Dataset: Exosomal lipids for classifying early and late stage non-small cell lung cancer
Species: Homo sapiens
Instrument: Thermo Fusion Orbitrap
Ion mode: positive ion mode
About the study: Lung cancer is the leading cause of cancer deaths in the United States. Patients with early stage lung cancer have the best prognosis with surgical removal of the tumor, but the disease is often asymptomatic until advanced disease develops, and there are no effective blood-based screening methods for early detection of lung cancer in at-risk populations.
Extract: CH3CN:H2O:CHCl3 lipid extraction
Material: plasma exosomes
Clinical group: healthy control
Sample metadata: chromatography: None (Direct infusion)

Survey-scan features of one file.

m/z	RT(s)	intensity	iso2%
465.143	244	3.5e4	-
392.288	244	3.2e4	-
933.788	244	3.1e4	-
373.098	250	9.9e4	-
834.754	250	8.0e4	-
878.729	250	7.3e4	-
262.188	250	4.2e4	-
674.593	250	3.1e4	-
553.459	255	6.0e4	-
381.298	255	4.7e4	-
327.078	255	4.4e4	-
664.603	255	4.4e4	-
760.219	255	3.8e4	-
698.255	255	3.7e4	-
900.802	260	1.5e6	-
874.786	260	1.2e6	-
898.786	260	5.8e5	-
279.093	260	4.2e5	-
369.352	260	3.1e5	-
850.786	260	2.9e5	-
268.263	260	2.5e5	-
873.774	260	2.3e5	-
810.601	260	2.1e5	-
678.479	260	2.0e5	-
930.848	260	1.8e5	-
590.426	260	1.8e5	-
761.589	260	1.8e5	-
537.535	260	1.6e5	-
766.531	260	1.3e5	-
830.802	260	1.3e5	-
549.507	260	1.2e5	-
340.348	260	1.1e5	-
1195.821	260	1.0e5	-
760.577	260	1.0e5	-
321.315	260	9.4e4	-
566.570	260	8.9e4	-
300.290	260	8.8e4	-
302.196	260	8.7e4	-
812.616	260	7.6e4	-
897.774	260	7.6e4	-
695.574	260	6.6e4	-
823.758	260	6.3e4	-
956.864	260	5.6e4	-
687.442	260	5.3e4	-
987.914	260	5.0e4	-
674.672	260	4.7e4	-
697.658	260	4.5e4	-
359.204	260	4.4e4	-
612.181	260	4.2e4	-
962.902	260	4.1e4	-
784.576	260	3.9e4	-
907.852	260	3.7e4	-
356.372	260	3.7e4	-
640.603	260	3.6e4	-
966.854	260	3.5e4	-
376.319	260	3.5e4	-
879.741	266	3.7e5	-
671.574	266	2.9e5	-
355.070	266	2.0e5	-
388.128	266	1.3e5	-
690.619	266	1.3e5	-
669.637	266	1.2e5	-
752.607	266	1.1e5	-
564.499	266	1.0e5	-
928.833	266	1.0e5	-
593.598	266	8.4e4	-
502.316	266	7.4e4	-
429.089	266	6.1e4	-
810.557	266	6.0e4	-
533.457	266	5.2e4	-
901.726	266	4.8e4	-
692.480	266	4.7e4	-
607.549	266	3.9e4	-
883.772	266	3.8e4	-
489.314	266	3.7e4	-
188.128	271	5.3e4	-
789.620	271	5.2e4	-
195.123	277	3.4e5	-
279.159	277	3.2e5	-
308.134	277	1.4e5	-
502.374	277	1.1e5	-
291.195	277	7.5e4	-
907.764	277	7.4e4	-
282.279	277	6.9e4	-
217.107	277	6.3e4	-
901.817	277	5.0e4	-
433.331	277	4.7e4	-
200.201	277	4.5e4	-
301.329	277	3.9e4	-
540.535	277	3.8e4	-
242.284	277	3.6e4	-
338.342	282	4.4e6	-
270.279	282	2.0e6	-
360.324	282	1.4e6	3
876.802	282	1.4e6	-
758.570	282	1.1e6	-
315.253	282	9.3e5	-
786.601	282	6.6e5	-
905.757	282	5.2e5	-
685.436	282	4.8e5	-
